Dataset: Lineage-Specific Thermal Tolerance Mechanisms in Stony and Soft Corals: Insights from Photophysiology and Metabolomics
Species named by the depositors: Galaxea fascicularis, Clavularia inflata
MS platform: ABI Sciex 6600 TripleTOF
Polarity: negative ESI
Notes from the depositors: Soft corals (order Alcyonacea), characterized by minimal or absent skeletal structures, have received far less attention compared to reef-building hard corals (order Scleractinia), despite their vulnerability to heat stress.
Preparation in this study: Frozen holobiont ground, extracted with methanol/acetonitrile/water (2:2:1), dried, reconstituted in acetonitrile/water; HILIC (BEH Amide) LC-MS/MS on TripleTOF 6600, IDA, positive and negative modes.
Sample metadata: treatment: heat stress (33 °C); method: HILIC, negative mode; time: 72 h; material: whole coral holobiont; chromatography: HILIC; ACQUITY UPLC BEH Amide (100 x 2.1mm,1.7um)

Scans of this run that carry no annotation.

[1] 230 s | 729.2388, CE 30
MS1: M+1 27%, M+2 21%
strong (>30%): 228.0534 274.0500
medium (5-30%): 106.9801 166.0515 166.0637 184.0629 226.0770 355.0424 395.1044

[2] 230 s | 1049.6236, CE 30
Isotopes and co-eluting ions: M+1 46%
strong (>30%): 1049.6086
medium (5-30%): 795.4146 813.4176
weak (<5%): 548.2968 559.2056 797.4279

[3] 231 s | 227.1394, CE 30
strong (>30%): 59.0159 79.9575 152.0415 153.0408
medium (5-30%): 60.0198 80.9589 107.9882

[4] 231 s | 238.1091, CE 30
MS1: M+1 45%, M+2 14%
strong (>30%): 159.9608

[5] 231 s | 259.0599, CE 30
strong (>30%): 61.9891 96.9606 138.9721 180.9859
medium (5-30%): 60.0178 79.9592 136.9893 182.0494 198.9907

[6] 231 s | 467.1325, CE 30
strong (>30%): 168.0667
medium (5-30%): 138.0569 168.0605

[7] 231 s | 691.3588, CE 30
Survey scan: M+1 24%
strong (>30%): 437.2622 524.2997
medium (5-30%): 152.9923 435.2456 436.2534
weak (<5%): 437.2931 522.2635

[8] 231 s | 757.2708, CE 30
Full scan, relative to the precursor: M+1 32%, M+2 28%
strong (>30%): 226.0729 256.0878 423.1341
medium (5-30%): 152.0342

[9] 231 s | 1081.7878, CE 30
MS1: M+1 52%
strong (>30%): 1081.8030
medium (5-30%): 1021.6135

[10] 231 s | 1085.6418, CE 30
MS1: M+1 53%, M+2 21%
strong (>30%): 1025.6318

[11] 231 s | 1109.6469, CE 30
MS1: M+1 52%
strong (>30%): 1049.6331
medium (5-30%): 1025.6224
weak (<5%): 795.4220

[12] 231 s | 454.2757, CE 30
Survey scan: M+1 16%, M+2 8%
strong (>30%): 243.1500 368.2826 454.2752
medium (5-30%): 166.1031 182.0494 227.1096 227.1391 410.2730 412.2737

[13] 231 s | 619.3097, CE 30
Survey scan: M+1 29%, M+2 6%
strong (>30%): 575.2787 619.3110
weak (<5%): 284.9565 531.2692

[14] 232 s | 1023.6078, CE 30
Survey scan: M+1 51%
strong (>30%): 1023.6213
weak (<5%): 559.1852 647.3045 647.3326 769.3752 769.4056 787.4229 795.4061 813.4045 813.4390

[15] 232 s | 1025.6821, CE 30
strong (>30%): 559.1882 769.3867 797.4194 815.4340
medium (5-30%): 541.1721 541.1884 769.4246 787.4027 863.5792 1022.3788

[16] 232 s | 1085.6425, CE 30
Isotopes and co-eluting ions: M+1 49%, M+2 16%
strong (>30%): 1025.6322

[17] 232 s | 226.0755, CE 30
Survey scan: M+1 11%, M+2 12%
strong (>30%): 59.0149 79.9580 152.0393
weak (<5%): 106.9819

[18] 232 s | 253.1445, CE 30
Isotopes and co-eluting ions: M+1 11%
strong (>30%): 61.9912 130.9547 152.0403 174.9302

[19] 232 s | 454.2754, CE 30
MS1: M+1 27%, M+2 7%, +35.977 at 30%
strong (>30%): 368.2600 382.2252 393.2733 410.2801 454.2789
medium (5-30%): 136.9975 392.2777

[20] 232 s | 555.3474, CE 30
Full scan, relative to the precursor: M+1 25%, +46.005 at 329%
strong (>30%): 555.3452
weak (<5%): 253.1569

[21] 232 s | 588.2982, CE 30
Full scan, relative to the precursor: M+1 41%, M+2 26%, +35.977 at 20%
strong (>30%): 501.2581 501.2814
medium (5-30%): 152.9883 153.0013 171.0001

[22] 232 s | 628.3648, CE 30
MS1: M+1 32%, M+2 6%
strong (>30%): 628.3666
medium (5-30%): 598.3624
weak (<5%): 610.3439 610.3634

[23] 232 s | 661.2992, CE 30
strong (>30%): 464.3217

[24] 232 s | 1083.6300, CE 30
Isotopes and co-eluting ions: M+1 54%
strong (>30%): 1023.6165

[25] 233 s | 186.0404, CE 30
strong (>30%): 99.0104

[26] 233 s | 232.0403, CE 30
strong (>30%): 79.9541 182.0379 182.0502
medium (5-30%): 59.0142

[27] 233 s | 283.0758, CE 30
strong (>30%): 61.9892
medium (5-30%): 59.0153
weak (<5%): 201.0267

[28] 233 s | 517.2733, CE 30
strong (>30%): 61.9887 217.0012 374.9864 421.2760 473.2845

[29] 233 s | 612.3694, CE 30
strong (>30%): 612.3727
medium (5-30%): 612.4006

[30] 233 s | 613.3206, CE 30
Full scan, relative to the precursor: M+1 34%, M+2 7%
strong (>30%): 613.3202
medium (5-30%): 301.1545 569.3136
weak (<5%): 569.2852
